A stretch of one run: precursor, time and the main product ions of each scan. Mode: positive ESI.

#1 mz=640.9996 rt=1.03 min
peaks <- data.frame(mass = c(602.024, 518.013, 603.033, 562.022, 582.010, 540.016, 617.954, 520.009, 455.991, 393.971),
  ab = c(999, 181, 134, 116, 110, 92, 90, 83, 78, 77))

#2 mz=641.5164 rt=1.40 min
peaks <- data.frame(mass = c(602.024, 582.016, 518.006, 603.013, 637.977, 562.012, 107.053, 373.905, 393.984, 582.999),
  ab = c(999, 132, 117, 95, 90, 87, 80, 70, 67, 64))

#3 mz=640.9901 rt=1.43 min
peaks <- data.frame(mass = c(602.023, 582.014, 518.008, 603.031, 540.005, 541.995, 637.977, 538.007, 597.961, 622.039),
  ab = c(999, 102, 99, 98, 92, 88, 82, 73, 62, 55))

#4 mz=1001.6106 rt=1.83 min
peaks <- data.frame(mass = c(136.077, 133.062, 244.093, 137.080, 226.117, 181.061, 444.252, 120.065, 292.135, 129.101),
  ab = c(999, 264, 164, 143, 108, 106, 106, 103, 86, 83))

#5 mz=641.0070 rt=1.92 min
peaks <- data.frame(mass = c(602.021, 603.022, 637.976, 540.009, 393.978, 517.995, 601.937, 582.032, 455.992, 478.008),
  ab = c(999, 179, 162, 93, 92, 89, 80, 79, 67, 64))

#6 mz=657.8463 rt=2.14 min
peaks <- data.frame(mass = c(263.140, 110.072, 264.141, 155.082, 213.087, 310.137, 127.087, 350.145, 409.206, 129.102),
  ab = c(999, 353, 310, 274, 265, 239, 222, 184, 181, 161))

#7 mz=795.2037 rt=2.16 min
peaks <- data.frame(mass = c(263.141, 110.072, 729.941, 264.141, 310.138, 311.138, 731.945, 711.928, 527.730, 283.141),
  ab = c(999, 585, 225, 212, 185, 163, 153, 151, 132, 128))

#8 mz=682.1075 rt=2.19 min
peaks <- data.frame(mass = c(263.140, 155.081, 110.072, 254.148, 310.140, 400.200, 350.145, 127.088, 264.144, 464.209),
  ab = c(999, 779, 653, 397, 280, 211, 186, 162, 153, 148))

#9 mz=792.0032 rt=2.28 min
peaks <- data.frame(mass = c(263.140, 110.071, 264.142, 492.220, 310.142, 311.135, 577.277, 655.287, 155.081, 350.147),
  ab = c(999, 324, 147, 97, 96, 88, 86, 79, 77, 72))

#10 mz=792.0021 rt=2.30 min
peaks <- data.frame(mass = c(263.139, 110.072, 264.143, 311.137, 310.141, 527.741, 464.217, 792.005, 492.217, 350.146),
  ab = c(999, 601, 223, 198, 171, 155, 140, 137, 136, 121))

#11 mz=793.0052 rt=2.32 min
peaks <- data.frame(mass = c(263.139, 110.071, 264.142, 311.139, 310.140, 464.217, 492.221, 577.273, 443.203, 527.738),
  ab = c(999, 634, 208, 174, 170, 119, 112, 103, 102, 101))

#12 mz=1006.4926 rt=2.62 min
peaks <- data.frame(mass = c(263.139, 1006.491, 367.235, 395.231, 464.214, 563.279, 86.097, 808.881, 809.377, 409.204),
  ab = c(999, 539, 496, 432, 269, 208, 190, 188, 179, 166))

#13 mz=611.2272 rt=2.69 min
peaks <- data.frame(mass = c(449.171, 450.181, 291.111, 263.118, 292.126, 323.142, 593.341, 611.228, 234.097, 245.115),
  ab = c(999, 290, 252, 142, 105, 84, 73, 73, 69, 59))

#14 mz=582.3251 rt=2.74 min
peaks <- data.frame(mass = c(582.323, 133.086, 558.017, 177.112, 579.829, 283.168, 89.063, 579.313, 503.038, 375.209),
  ab = c(999, 394, 178, 138, 109, 103, 94, 76, 69, 66))

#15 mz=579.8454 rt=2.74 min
peaks <- data.frame(mass = c(177.111, 133.086, 89.061, 221.135, 393.208, 277.095, 375.191, 313.189, 300.076, 127.037),
  ab = c(999, 858, 547, 497, 450, 288, 257, 212, 208, 205))

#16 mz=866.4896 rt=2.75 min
peaks <- data.frame(mass = c(866.486, 622.044),
  ab = c(999, 5))

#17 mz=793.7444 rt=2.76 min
peaks <- data.frame(mass = c(213.088, 284.123, 339.201, 183.148, 211.143, 169.133, 514.180, 443.135, 763.921, 602.032),
  ab = c(999, 590, 538, 370, 355, 263, 206, 205, 205, 204))

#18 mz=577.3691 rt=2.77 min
peaks <- data.frame(mass = c(255.211, 560.389, 109.106, 177.108, 147.121, 87.036, 161.133, 256.214, 215.181, 221.118),
  ab = c(999, 769, 752, 723, 548, 501, 493, 485, 464, 460))

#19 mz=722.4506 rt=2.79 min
peaks <- data.frame(mass = c(722.446, 720.433, 368.071, 345.105, 622.028, 181.091, 687.710, 344.199, 508.123),
  ab = c(999, 171, 74, 62, 60, 46, 44, 44, 43))

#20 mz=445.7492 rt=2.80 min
peaks <- data.frame(mass = c(398.341, 445.748, 399.344, 400.349, 98.097, 430.331, 85.030, 145.100, 372.714),
  ab = c(999, 492, 277, 69, 68, 25, 23, 23, 22))

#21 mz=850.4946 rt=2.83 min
peaks <- data.frame(mass = c(850.492),
  ab = c(999))

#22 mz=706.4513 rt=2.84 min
peaks <- data.frame(mass = c(706.448, 704.433, 297.125, 602.040, 622.018, 574.460, 348.022, 129.098, 602.014, 367.199),
  ab = c(999, 267, 49, 46, 42, 40, 39, 35, 32, 31))

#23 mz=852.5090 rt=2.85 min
peaks <- data.frame(mass = c(852.507, 850.492),
  ab = c(999, 230))

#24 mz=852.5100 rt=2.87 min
peaks <- data.frame(mass = c(852.507, 850.494),
  ab = c(999, 11))

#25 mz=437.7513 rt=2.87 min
peaks <- data.frame(mass = c(398.343, 437.755, 399.347, 98.095, 293.061, 398.280, 396.671, 136.040, 200.153, 111.048),
  ab = c(999, 346, 261, 144, 108, 105, 93, 88, 88, 87))

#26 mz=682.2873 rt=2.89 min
peaks <- data.frame(mass = c(221.081, 207.066, 222.085, 179.070, 147.044, 623.209, 208.069, 175.041, 177.054, 682.285),
  ab = c(999, 375, 131, 122, 93, 53, 48, 45, 41, 39))

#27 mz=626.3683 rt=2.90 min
peaks <- data.frame(mass = c(623.031, 624.034, 541.008, 622.031, 542.011, 559.017, 477.997, 540.005, 478.995, 133.086),
  ab = c(999, 362, 123, 65, 56, 52, 39, 38, 31, 26))

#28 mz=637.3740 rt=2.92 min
peaks <- data.frame(mass = c(133.087, 177.113, 89.061, 602.021, 221.142, 134.087, 523.271, 159.101, 331.177, 479.243),
  ab = c(999, 828, 413, 380, 239, 148, 113, 110, 108, 102))

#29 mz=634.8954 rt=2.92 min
peaks <- data.frame(mass = c(133.085, 177.113, 221.141, 89.059, 131.072, 178.115, 633.369, 309.196, 283.174, 540.016),
  ab = c(999, 434, 275, 252, 191, 146, 128, 113, 103, 91))

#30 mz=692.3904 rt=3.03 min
peaks <- data.frame(mass = c(692.392, 133.087, 177.113, 540.010, 602.025, 221.136, 283.177, 622.041, 689.867, 166.091),
  ab = c(999, 244, 150, 99, 97, 96, 87, 74, 61, 60))

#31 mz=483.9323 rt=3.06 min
peaks <- data.frame(mass = c(133.085, 251.081, 177.112, 207.054, 277.096, 483.935, 481.925, 233.071, 482.244, 240.112),
  ab = c(999, 976, 709, 694, 550, 546, 476, 473, 428, 354))

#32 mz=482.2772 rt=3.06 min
peaks <- data.frame(mass = c(133.087, 177.112, 251.081, 233.072, 207.054, 277.096, 240.113, 196.085, 221.139, 163.026),
  ab = c(999, 552, 524, 404, 398, 354, 340, 250, 218, 196))

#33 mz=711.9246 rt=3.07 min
peaks <- data.frame(mass = c(133.086, 177.111, 221.142, 283.176, 144.078, 134.085, 89.061, 166.090, 701.385, 188.106),
  ab = c(999, 976, 289, 217, 186, 148, 139, 127, 119, 98))

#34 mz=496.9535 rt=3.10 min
peaks <- data.frame(mass = c(133.086, 177.113, 277.097, 251.082, 207.053, 221.138, 188.104, 233.067, 174.074, 152.060),
  ab = c(999, 913, 426, 375, 358, 305, 274, 230, 218, 182))

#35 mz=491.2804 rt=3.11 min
peaks <- data.frame(mass = c(133.086, 177.111, 89.058, 221.138, 481.265, 144.074, 251.079, 283.173, 199.093, 174.072),
  ab = c(999, 923, 260, 190, 177, 155, 148, 141, 136, 130))

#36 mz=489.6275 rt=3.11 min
peaks <- data.frame(mass = c(133.086, 177.113, 89.058, 221.138, 251.081, 277.095, 287.147, 435.221, 481.273, 196.084),
  ab = c(999, 497, 299, 243, 166, 145, 144, 138, 132, 130))

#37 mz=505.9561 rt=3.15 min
peaks <- data.frame(mass = c(177.113, 133.086, 221.138, 89.061, 188.101, 144.078, 283.172, 479.245, 349.183, 331.173),
  ab = c(999, 988, 282, 260, 228, 190, 160, 138, 130, 125))

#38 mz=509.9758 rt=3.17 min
peaks <- data.frame(mass = c(133.087, 177.111, 251.083, 221.133, 199.096, 240.111, 89.062, 178.117, 393.211, 207.057),
  ab = c(999, 793, 193, 140, 135, 135, 131, 126, 122, 113))

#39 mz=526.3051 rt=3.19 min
peaks <- data.frame(mass = c(133.085, 177.112, 144.077, 277.098, 89.060, 251.081, 221.139, 240.112, 188.103, 207.054),
  ab = c(999, 572, 376, 336, 273, 273, 265, 223, 221, 191))

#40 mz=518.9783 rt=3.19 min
peaks <- data.frame(mass = c(133.086, 177.112, 221.137, 174.075, 89.061, 481.265, 196.087, 199.093, 331.171, 277.094),
  ab = c(999, 714, 353, 211, 161, 145, 126, 126, 116, 115))

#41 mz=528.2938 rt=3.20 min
peaks <- data.frame(mass = c(133.085, 177.112, 528.292, 197.082, 251.082, 188.104, 526.625, 525.949, 89.059, 221.141),
  ab = c(999, 795, 706, 515, 392, 333, 321, 318, 313, 313))

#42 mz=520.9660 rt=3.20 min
peaks <- data.frame(mass = c(133.086, 177.112, 89.061, 221.140, 283.175, 437.237, 481.267, 199.097, 331.177, 479.247),
  ab = c(999, 984, 487, 354, 230, 201, 186, 174, 171, 135))

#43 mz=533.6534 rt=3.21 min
peaks <- data.frame(mass = c(177.112, 133.086, 221.136, 174.073, 89.061, 265.160, 144.074, 525.291, 437.237, 283.177),
  ab = c(999, 844, 356, 221, 180, 156, 134, 133, 121, 112))

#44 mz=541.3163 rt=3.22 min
peaks <- data.frame(mass = c(133.086, 177.113, 144.077, 221.139, 188.104, 166.091, 89.060, 525.285, 210.115, 277.097),
  ab = c(999, 677, 392, 298, 284, 208, 207, 195, 194, 191))

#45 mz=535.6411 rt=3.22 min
peaks <- data.frame(mass = c(133.086, 177.112, 221.139, 89.061, 144.077, 166.091, 283.175, 481.264, 525.286, 437.240),
  ab = c(999, 659, 227, 178, 173, 165, 154, 129, 126, 101))

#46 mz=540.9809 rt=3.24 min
peaks <- data.frame(mass = c(133.085, 177.113, 144.077, 89.060, 188.103, 277.098, 166.091, 221.143, 251.081, 525.287),
  ab = c(999, 757, 405, 327, 230, 229, 217, 206, 185, 166))

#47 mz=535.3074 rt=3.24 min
peaks <- data.frame(mass = c(133.086, 177.113, 221.138, 89.059, 144.077, 525.282, 283.175, 188.107, 349.178, 131.069),
  ab = c(999, 669, 233, 176, 146, 116, 111, 102, 102, 100))

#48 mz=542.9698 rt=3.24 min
peaks <- data.frame(mass = c(133.086, 177.112, 542.965, 144.078, 221.139, 262.125, 89.061, 540.620, 102.069, 437.230),
  ab = c(999, 979, 428, 249, 214, 174, 166, 150, 150, 148))

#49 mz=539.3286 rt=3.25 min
peaks <- data.frame(mass = c(133.086, 177.113, 89.060, 221.136, 393.216, 277.096, 210.118, 144.079, 283.172, 525.303),
  ab = c(999, 635, 291, 232, 190, 168, 133, 132, 130, 121))

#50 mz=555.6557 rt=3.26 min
peaks <- data.frame(mass = c(133.086, 177.113, 144.078, 188.104, 221.140, 89.061, 166.090, 277.097, 251.080, 210.117),
  ab = c(999, 718, 620, 439, 341, 334, 318, 213, 209, 188))

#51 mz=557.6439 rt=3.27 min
peaks <- data.frame(mass = c(557.644, 133.086, 177.112, 555.306, 144.078, 555.645, 188.102, 555.974, 166.091, 221.140),
  ab = c(999, 505, 376, 247, 238, 214, 165, 154, 139, 137))

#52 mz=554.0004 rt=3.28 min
peaks <- data.frame(mass = c(133.086, 177.113, 89.061, 144.076, 221.142, 166.090, 277.099, 188.102, 207.055, 131.070),
  ab = c(999, 959, 345, 194, 179, 172, 152, 150, 135, 125))

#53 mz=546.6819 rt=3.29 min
peaks <- data.frame(mass = c(133.085, 177.111, 89.061, 221.140, 481.271, 277.094, 102.070, 207.051, 494.008, 265.163),
  ab = c(999, 578, 335, 218, 159, 155, 142, 137, 131, 115))

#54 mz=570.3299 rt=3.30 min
peaks <- data.frame(mass = c(133.086, 177.112, 144.077, 166.089, 188.103, 89.060, 221.139, 174.073, 525.287, 277.098),
  ab = c(999, 692, 383, 332, 332, 211, 180, 138, 137, 132))

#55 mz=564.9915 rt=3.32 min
peaks <- data.frame(mass = c(133.086, 177.113, 89.060, 221.138, 102.067, 283.174, 287.145, 166.092, 309.192, 525.287),
  ab = c(999, 884, 375, 342, 180, 179, 129, 96, 94, 86))

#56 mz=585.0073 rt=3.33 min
peaks <- data.frame(mass = c(133.086, 177.113, 144.077, 188.104, 221.138, 89.060, 558.013, 166.090, 210.119, 174.074),
  ab = c(999, 955, 538, 525, 338, 286, 257, 238, 173, 140))

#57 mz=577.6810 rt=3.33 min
peaks <- data.frame(mass = c(133.086, 177.113, 221.138, 89.060, 166.090, 144.077, 283.178, 569.317, 188.101, 175.097),
  ab = c(999, 855, 338, 276, 253, 238, 199, 157, 139, 114))

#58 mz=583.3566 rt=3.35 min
peaks <- data.frame(mass = c(133.086, 177.112, 221.138, 558.017, 89.060, 283.173, 144.079, 196.083, 166.090, 569.310),
  ab = c(999, 521, 271, 227, 226, 190, 151, 117, 100, 92))

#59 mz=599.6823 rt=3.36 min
peaks <- data.frame(mass = c(177.113, 133.086, 188.104, 144.078, 166.091, 221.139, 89.060, 283.176, 210.117, 175.095),
  ab = c(999, 891, 512, 482, 436, 342, 279, 270, 267, 220))

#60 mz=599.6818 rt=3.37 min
peaks <- data.frame(mass = c(133.086, 177.113, 144.078, 166.092, 221.139, 188.103, 89.061, 283.178, 210.118, 331.177),
  ab = c(999, 751, 388, 338, 291, 239, 236, 204, 198, 152))

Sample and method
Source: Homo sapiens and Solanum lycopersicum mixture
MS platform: maXis
Serum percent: 75
Material: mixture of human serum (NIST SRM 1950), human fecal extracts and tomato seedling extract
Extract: 70/30 methanol/water, SPE Oasis HLB
Project: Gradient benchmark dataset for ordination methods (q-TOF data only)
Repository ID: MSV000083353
